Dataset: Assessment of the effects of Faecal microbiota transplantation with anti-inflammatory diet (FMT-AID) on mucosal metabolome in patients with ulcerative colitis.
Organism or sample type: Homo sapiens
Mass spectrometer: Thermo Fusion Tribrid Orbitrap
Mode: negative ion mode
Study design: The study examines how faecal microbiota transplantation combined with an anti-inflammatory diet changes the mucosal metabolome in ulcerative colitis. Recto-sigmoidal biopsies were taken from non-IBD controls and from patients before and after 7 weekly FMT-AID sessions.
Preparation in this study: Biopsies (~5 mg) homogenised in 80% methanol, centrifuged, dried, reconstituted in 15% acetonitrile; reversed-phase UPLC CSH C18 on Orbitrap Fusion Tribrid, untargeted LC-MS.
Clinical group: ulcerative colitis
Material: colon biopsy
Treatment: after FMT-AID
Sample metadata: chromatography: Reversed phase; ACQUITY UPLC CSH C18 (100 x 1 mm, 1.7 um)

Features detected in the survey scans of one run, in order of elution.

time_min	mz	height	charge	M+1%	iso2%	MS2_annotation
0.72	325.0213	4.2e5	-	-	-
0.72	147.0425	3.6e5	-	-	-
0.72	168.0277	3.6e5	-	-	-
0.72	131.0826	3.4e5	-	-	-
0.72	189.0191	3.2e5	-	-	-
0.72	132.0329	3.2e5	-	-	-
0.72	132.0323	2.8e5	-	-	-
0.74	146.0457	1.1e8	1	7	1	C5H9NO4 [M-H]-
0.74	132.0301	5.3e7	1	4	1
0.74	218.0313	3.7e7	1	2	13
0.74	219.0276	3.0e7	1	15	16
0.74	124.0073	2.7e7	1	4	8	C2H7NO3S [M-H]-
0.74	263.0348	1.8e7	1	3	2
0.74	217.0350	1.8e7	-	-	-
0.74	261.0421	1.7e7	-	-	-
0.74	306.0455	7.5e6	-	-	-
0.74	105.0171	5.4e6	-	-	-
0.74	260.0458	5.3e6	-	-	-
0.74	305.0492	5.3e6	-	-	-
0.74	216.0386	4.4e6	-	-	-
0.74	307.0419	4.4e6	-	-	-
0.74	293.0668	4.0e6	-	-	-
0.74	175.0205	3.6e6	-	-	-
0.74	174.0242	3.4e6	-	-	-
0.74	292.0705	2.9e6	-	-	-
0.74	177.0190	2.6e6	-	-	-
0.74	104.0208	2.4e6	-	-	-
0.74	88.0403	2.3e6	-	-	-
0.74	304.0528	2.1e6	-	-	-
0.74	151.0225	2.1e6	-	-	-
0.74	336.0776	2.0e6	-	-	-
0.74	337.0739	2.0e6	-	-	-
0.74	176.0227	1.8e6	-	-	-
0.74	248.0248	1.8e6	-	-	-
0.74	172.0422	1.5e6	-	-	-
0.74	380.0846	1.4e6	-	-	-
0.74	173.0278	1.2e6	-	-	-
0.74	115.0036	1.2e6	-	-	-
0.74	260.0564	1.1e6	-	-	-
0.74	131.0137	1.1e6	-	-	-
0.74	150.0261	1.0e6	-	-	-
0.74	259.0494	9.0e5	-	-	-
0.74	259.0602	8.8e5	-	-	-
0.74	332.0420	8.6e5	-	-	-
0.74	130.0172	8.4e5	-	-	-
0.74	288.0349	7.5e5	-	-	-
0.74	203.0157	7.4e5	-	-	-
0.74	331.0458	6.9e5	-	-	-
0.74	335.0812	6.7e5	-	-	-
0.74	202.0192	6.6e5	-	-	-
0.74	319.0631	6.4e5	-	-	-
0.74	318.0664	6.4e5	-	-	-
0.74	264.0426	5.7e5	-	-	-
0.74	287.0385	5.6e5	-	-	-
0.74	247.0285	5.3e5	-	-	-
0.74	317.0397	5.3e5	-	-	-
0.74	215.0422	5.1e5	-	-	-
0.74	149.0239	4.8e5	-	-	-
0.74	362.0739	4.6e5	-	-	-
0.74	280.0491	4.4e5	-	-	-
0.74	303.0564	4.4e5	-	-	-
0.74	246.0409	4.4e5	-	-	-
0.74	350.0526	4.3e5	-	-	-
0.74	349.0562	3.5e5	-	-	-
0.74	248.0618	3.5e5	-	-	-
0.74	289.1158	3.1e5	-	-	-
0.74	171.0454	3.1e5	-	-	-
0.74	232.0467	3.0e5	-	-	-
0.74	276.0540	2.9e5	-	-	-
0.74	407.0774	2.8e5	-	-	-
0.74	201.0229	2.5e5	-	-	-
0.74	103.0244	2.5e5	-	-	-
0.77	205.0140	9.8e6	1	2	2
0.77	204.0177	7.2e6	1	2	3
0.77	130.0622	1.7e6	-	-	-
0.77	203.0213	1.6e6	-	-	-
0.77	159.0085	1.4e6	-	-	-
0.77	445.0539	1.1e6	-	-	-	Cdp-ethanolamine, C11H20N4O11P2 [M-H]-
0.77	158.0121	1.0e6	-	-	-
0.77	203.0674	8.4e5	1	19	-
0.77	488.1630	5.1e5	-	-	-
0.77	367.1364	5.0e5	-	-	-
0.77	233.0780	4.8e5	-	-	-
0.77	160.9354	4.5e5	-	-	-
0.77	310.1260	4.2e5	-	-	-
0.77	533.1065	3.7e5	-	-	-
0.77	263.0557	3.4e5	-	-	-
0.77	107.0157	3.1e5	-	-	-
0.77	474.1472	3.0e5	-	-	-
0.77	254.9873	2.5e5	-	-	-
0.77	161.0454	2.4e5	-	-	-
0.77	466.1245	2.4e5	-	-	-
0.77	253.9908	2.4e5	-	-	-
0.79	135.0298	4.2e6	1	3	-
0.79	195.0511	2.1e6	1	6	-
0.79	425.0815	1.3e6	1	13	-
0.79	275.0734	1.2e6	-	-	-
0.79	274.0770	1.2e6	-	-	-
0.79	160.0614	8.0e5	-	-	-
0.79	134.0081	6.6e5	-	-	-
0.79	387.1151	6.6e5	-	-	-
0.79	209.0667	6.5e5	-	-	-
0.79	319.0804	6.3e5	-	-	-
0.79	549.1684	6.1e5	-	-	-
0.79	260.0891	5.9e5	-	-	-
0.79	249.0405	5.0e5	-	-	-
0.79	266.0885	4.6e5	-	-	-
0.79	119.0349	3.8e5	-	-	-
0.79	247.0575	3.8e5	-	-	-
0.79	220.0827	3.5e5	-	-	-
0.79	161.0262	3.5e5	-	-	-
0.79	290.0998	3.3e5	-	-	-
0.79	261.0731	3.3e5	-	-	-
0.79	248.0443	3.0e5	-	-	-
0.79	337.0567	2.8e5	-	-	-
0.79	166.9729	2.7e5	-	-	-
0.79	266.0050	2.6e5	1	19	-
0.79	247.0938	2.5e5	-	-	-
0.82	96.9695	9.0e6	-	-	-	H2O4P-
0.82	181.0717	2.2e6	-	-	-
0.82	274.1049	1.5e6	1	9	-	C10H16N3O6-
0.82	322.0451	1.2e6	1	9	-
0.82	165.0404	8.2e5	-	-	-
0.82	244.0231	7.9e5	-	-	-
0.82	277.0334	5.5e5	-	-	-
0.82	318.0601	5.0e5	-	-	-
0.82	229.9896	4.6e5	-	-	-
0.82	237.9890	4.3e5	-	-	-
0.82	439.0866	3.9e5	-	-	-
0.82	140.9765	3.4e5	-	-	-
0.82	285.0193	3.0e5	-	-	-
0.82	601.1403	2.7e5	-	-	-
0.82	217.0164	2.6e5	-	-	-
0.82	230.0073	2.4e5	-	-	-
0.84	171.0429	2.7e6	-	-	-
0.84	132.0126	2.1e6	-	-	-
0.84	215.0330	1.9e6	-	-	-
0.84	256.0599	1.2e6	-	-	-
0.84	173.0400	9.0e5	-	-	-
0.84	140.9938	7.6e5	-	-	-
0.84	217.0301	5.8e5	-	-	-
0.84	139.9975	3.3e5	-	-	-
0.84	384.0379	3.3e5	-	-	-
0.84	261.0201	3.1e5	-	-	-
0.84	221.9844	3.0e5	-	-	-
0.84	372.0821	2.9e5	-	-	-
0.84	161.0626	2.8e5	-	-	-
0.84	377.0864	2.8e5	-	-	-
0.87	129.0193	1.5e6	1	5	-	C5H5O4-
0.87	267.0726	1.0e6	1	9	-
0.87	241.0123	5.1e5	-	-	-
0.87	420.0224	3.7e5	-	-	-
0.87	132.8680	3.0e5	-	-	-
0.87	111.0087	2.7e5	-	-	-
0.90	147.0298	2.3e6	1	5	-
0.90	162.8391	8.9e5	-	-	-
0.90	333.0600	6.1e5	1	10	-
0.90	142.9751	5.6e5	-	-	-
0.90	164.8361	2.7e5	-	-	-
0.90	197.8025	2.5e5	-	-	-
0.93	197.8080	3.8e7	-	-	-
0.93	199.8049	1.8e7	-	-	-
0.93	191.0199	3.9e6	1	7	1	C6H7O7-
0.93	201.8019	3.9e6	-	-	-
0.93	172.8426	1.1e6	-	-	-
0.93	174.8397	1.1e6	-	-	-
0.93	401.0581	6.8e5	1	13	-
0.93	216.9286	5.2e5	-	-	-
0.93	383.0476	4.2e5	1	14	-
0.93	176.8367	3.4e5	-	-	-
0.93	419.0689	2.7e5	-	-	-
0.96	226.9966	9.0e6	1	6	33
0.96	308.0993	3.2e6	1	11	2	C11H18NO9-
0.96	209.0304	2.1e6	1	7	-	C6H9O8-
0.96	133.0141	1.3e6	-	-	-
0.96	314.9060	4.5e5	-	-	-
0.96	99.0087	3.0e5	-	-	-
0.96	344.0761	2.6e5	1	12	31
0.99	175.0248	8.1e6	1	7	1	C6H7O6-
0.99	270.9865	1.7e6	1	6	-	C6H8O10P-
0.99	288.9972	1.5e6	1	5	2	C6H10O11P-
0.99	406.0764	1.1e6	-	-	-
0.99	451.0504	1.0e6	1	12	-	C12H20O16P-
0.99	173.0092	7.9e5	1	6	-	C6H5O6-
0.99	469.0610	7.1e5	1	14	4	C12H22O17P-
0.99	142.9986	5.1e5	-	-	-
0.99	273.0021	4.4e5	-	-	-
0.99	568.1298	4.1e5	1	21	-
0.99	385.0632	3.7e5	-	-	-
0.99	367.0525	3.5e5	-	-	-
0.99	194.9380	2.4e5	-	-	-
1.02	435.0554	4.0e5	1	12	-
1.05	133.0142	1.6e7	1	5	1
1.05	275.0890	2.7e6	1	9	-	C10H15N2O7-
1.05	373.0661	8.6e5	1	9	-
1.05	535.1193	4.0e5	1	19	-
1.05	309.0469	2.4e5	-	-	-
1.05	574.9365	2.4e5	-	-	-
1.05	317.0327	2.4e5	-	-	-
1.08	259.0229	2.5e7	-	-	-
1.08	96.9695	1.2e7	-	-	-	H2O4P-
1.08	357.0000	1.1e7	1	6	3	C6H15O13P2-
1.08	194.9469	7.5e6	-	-	-
1.08	176.9360	4.0e6	-	-	-
1.08	519.0533	3.2e6	1	13	3
1.08	292.9240	2.2e6	-	-	-
1.08	454.9773	2.1e6	1	6	3
1.08	78.9589	2.0e6	-	-	-
1.08	115.0036	1.3e6	1	5	-
1.08	307.0078	1.2e6	1	7	-	C6H12O12P-
1.08	266.9681	7.6e5	-	-	-	C3H9O10P2-
1.08	261.0269	4.3e5	-	-	-
1.08	257.8118	3.7e5	-	-	-
1.08	259.8085	3.5e5	-	-	-
1.08	398.0268	3.2e5	1	9	-
1.08	351.0385	3.2e5	-	-	-
1.08	333.0279	2.7e5	-	-	-
1.08	243.8136	2.7e5	-	-	-
1.08	241.8165	2.5e5	-	-	-
1.11	275.0221	1.6e6	1	7	-
1.11	393.0449	1.1e6	1	9	6	C10H18O14P-
1.11	387.0108	6.6e5	1	9	-	C7H17O14P2-
1.11	230.9914	4.7e5	-	-	-
1.11	154.8688	3.8e5	-	-	-
1.11	274.0257	3.6e5	-	-	-
1.11	157.8627	3.5e5	-	-	-
1.11	617.0306	3.1e5	1	14	-
1.11	412.8831	3.1e5	-	-	-
1.11	549.0641	2.9e5	1	19	-
1.14	133.0142	1.7e7	1	5	1
1.14	153.8686	3.1e6	-	-	-
1.14	155.8657	2.1e6	-	-	-
1.14	326.9894	1.0e6	1	6	-	C5H13O12P2-
1.14	476.9592	3.9e5	1	11	-
1.17	134.8946	7.5e6	-	-	-
1.17	136.8917	2.6e6	-	-	-
1.17	289.0336	1.8e6	-	-	-	C7H14O10P-
1.17	260.0263	1.7e6	-	-	-
1.17	111.0200	1.6e6	1	5	-
1.17	134.9433	1.0e6	-	-	-
1.17	135.8947	8.3e5	1	6	34
1.17	489.0428	5.6e5	1	12	-
1.17	178.9517	3.8e5	-	-	-
1.19	132.9465	3.0e6	-	-	-
1.19	89.0243	2.7e6	-	-	-
1.19	229.0121	2.4e6	1	5	2	C5H10O8P-
1.19	196.8951	1.1e6	-	-	-
1.19	168.9908	8.3e5	-	-	-
1.19	322.0453	7.2e5	1	9	-
1.19	429.0214	5.3e5	1	10	-
1.19	378.9822	4.3e5	-	-	-
1.19	132.9004	4.0e5	-	-	-
1.19	358.9486	4.0e5	1	10	-
1.19	420.0225	4.0e5	-	-	-
1.19	245.0436	3.8e5	-	-	-
1.19	341.0052	3.5e5	-	-	-
1.19	209.8085	3.0e5	-	-	-
1.22	231.0321	1.2e6	-	-	-
1.22	199.0011	3.5e5	-	-	-
1.22	230.0357	2.5e5	-	-	-
1.25	201.8020	2.7e6	-	-	-
1.25	80.9747	2.0e6	-	-	-
1.25	187.0421	1.9e6	1	6	-
1.25	187.0016	7.1e5	-	-	-	C3H8O7P-
1.25	186.0458	4.7e5	-	-	-
1.28	306.0774	1.2e7	1	10	4
1.28	96.9696	8.5e6	-	-	-	H2O4P-
1.28	134.8947	6.9e6	-	-	-
1.28	404.0545	2.4e6	1	9	4
1.28	566.1079	1.0e6	1	17	-
1.28	89.0252	5.1e5	-	-	-
1.28	213.8895	3.5e5	-	-	-
1.28	115.0209	3.4e5	-	-	-
1.28	82.9718	3.3e5	-	-	-
1.28	89.0256	3.2e5	-	-	-
1.28	502.0319	2.6e5	-	-	-
1.28	125.0012	2.5e5	-	-	-
1.31	89.0244	1.6e7	1	3	1
1.31	110.9853	6.1e5	-	-	-
1.34	96.9696	8.9e6	-	-	-	H2O4P-
1.37	264.9986	3.9e5	-	-	-
1.37	197.8028	3.0e5	-	-	-
1.40	427.0519	4.2e5	1	12	6
1.43	167.0212	5.5e6	1	6	1	Uric acid, C5H4N4O3 [M-H]-
1.43	116.9285	2.5e6	-	-	-
1.43	183.0162	8.0e5	1	4	-	C5H3N4O4-
1.46	135.0312	7.6e6	-	-	-	C5H3N4O-
1.46	316.9819	6.0e5	1	6	28
1.46	154.9283	5.7e5	-	-	-
1.49	197.8081	4.0e7	-	-	-
1.49	300.0497	1.0e6	1	9	-	C8H15NO9P-
1.49	197.0226	2.6e5	-	-	-
1.52	171.0080	2.4e6	1	5	34
1.55	135.0313	1.7e7	1	5	-	C5H3N4O-
1.55	199.0376	1.8e6	1	4	1	C5H12O6P-
1.55	174.0410	9.4e5	1	6	-
1.55	136.0282	2.4e5	-	-	-
1.58	346.0568	1.7e6	1	11	1	C10H13N5O7P-
1.61	205.8399	1.3e6	-	-	-
1.61	162.8424	4.9e5	-	-	-
1.64	89.0244	3.2e6	-	-	-
1.64	160.8421	9.3e5	-	-	-
1.64	288.1209	4.9e5	1	10	-
1.64	164.8396	4.1e5	-	-	-
1.64	94.9251	3.9e5	-	-	-
1.64	197.8028	3.3e5	-	-	-
1.64	197.8135	2.6e5	-	-	-
1.64	195.8171	2.4e5	-	-	-
1.67	197.8080	4.6e7	-	-	-
1.67	195.8117	3.7e7	-	-	-
1.67	199.8048	2.3e7	1	2	22
1.67	193.8162	2.2e6	-	-	-
1.67	198.8082	9.8e5	1	14	46
1.67	196.8118	7.5e5	1	6	-
1.67	92.9280	5.8e5	-	-	-
1.67	203.7991	3.9e5	-	-	-
1.69	195.8065	3.1e5	-	-	-
1.72	411.6541	2.4e5	-	-	-
1.75	128.0354	1.0e7	1	6	-
1.75	195.8159	2.4e5	-	-	-
1.78	116.9286	3.8e6	-	-	-
1.78	164.0121	2.9e5	-	-	-	C5H7ClNO3-
1.81	205.8399	2.5e6	1	1	91
1.81	185.9942	6.2e5	1	6	31
1.84	128.0353	1.1e7	1	6	1
1.84	209.8340	6.8e5	-	-	-
1.84	220.8146	4.4e5	-	-	-
1.84	151.0258	4.3e5	-	-	-
1.84	218.8175	4.3e5	-	-	-
1.84	160.0617	3.1e5	1	8	-	C6H10NO4-
1.87	221.8521	9.3e5	1	24	92
1.87	279.9086	5.4e5	1	6	31
1.87	215.8688	4.6e5	-	-	-
1.87	217.8659	2.8e5	-	-	-
1.87	225.8462	2.6e5	-	-	-
1.90	257.8197	1.1e6	-	-	-
1.90	255.8228	1.1e6	-	-	-
1.90	259.8168	3.4e5	-	-	-
1.90	87.0087	3.0e5	-	-	-
1.90	225.8976	2.4e5	-	-	-
1.93	288.8777	1.5e6	1	4	91
1.93	292.8717	4.2e5	-	-	-
1.96	116.9285	4.2e6	-	-	-
1.96	152.0294	7.5e5	1	7	-
1.96	214.0221	4.0e5	-	-	-
1.96	196.0229	2.7e5	1	8	-	C6H7NNaO5-
1.99	115.9208	1.1e6	-	-	-
1.99	117.9286	5.1e5	-	-	-
2.02	425.0064	3.8e5	1	17	-
2.05	89.0244	2.4e6	-	-	-
2.05	117.0192	1.2e6	1	4	-
2.05	180.0668	1.2e6	-	-	-
2.05	372.1059	1.2e6	1	14	-
2.05	395.0967	4.9e5	1	13	-
2.05	248.0545	4.3e5	1	9	-	C10H11NNaO5-
2.05	383.1236	2.5e5	1	19	-	Tyrosine, C9H11NO3 [2M+Na-2H]-
2.08	191.0200	8.2e6	1	7	1	Citric acid, C6H8O7 [M-H]-
2.08	279.0396	5.5e6	1	10	32
2.08	341.0398	7.2e5	1	10	-
2.08	111.0088	3.9e5	1	4	-
2.08	361.0899	3.3e5	1	12	-
2.08	424.1375	2.9e5	1	18	-
2.11	243.0628	1.6e7	1	10	1
2.11	306.0587	1.1e7	1	10	2
2.11	116.9286	3.8e6	-	-	-
2.11	91.0037	1.8e6	-	-	-
2.11	360.9992	7.7e5	1	6	2
2.11	341.0308	7.3e5	1	9	5
2.14	289.0685	1.2e7	1	12	2
2.14	311.0504	9.1e5	1	10	-
2.17	115.9208	1.1e6	-	-	-
2.17	289.9374	9.2e5	1	6	-
2.17	302.0461	4.7e5	1	10	5
2.17	144.9234	3.4e5	-	-	-
2.17	359.0743	3.3e5	1	12	-
2.17	387.9859	2.8e5	1	11	-
2.29	91.0036	2.0e6	-	-	-
2.29	375.0268	5.3e5	1	11	-
2.29	103.0401	3.4e5	-	-	-
2.35	130.0873	2.4e5	1	6	-
2.37	91.0036	1.9e6	-	-	-
2.37	130.0510	1.2e6	1	6	-
2.37	115.0037	9.8e5	1	5	-
2.37	146.9659	7.4e5	-	-	-
2.37	189.0407	4.1e5	1	7	-	C7H9O6-
2.46	160.9356	6.7e5	-	-	-
2.52	323.0292	2.1e6	1	10	2
2.55	115.9207	1.0e6	-	-	-
2.63	350.1100	4.8e5	-	-	-	C13H20NO10-
2.66	89.0243	2.1e6	-	-	-
2.69	383.1151	3.4e5	1	11	4	S-adenosylhomocysteine, C14H20N6O5S [M-H]-
2.87	116.9285	2.9e6	-	-	-
2.90	96.9601	1.0e6	-	-	-
2.90	103.0400	6.4e5	1	4	-
2.95	611.1460	3.6e6	1	25	7
2.98	633.1279	5.7e5	1	20	7
3.01	160.9354	5.1e5	-	-	-
3.01	275.0178	2.4e5	-	-	-	6-phosphogluconic acid, C6H13O10P [M-H]-
3.10	91.0035	1.8e6	-	-	-
3.30	338.9894	8.5e5	-	-	-	C6H13O12P2-
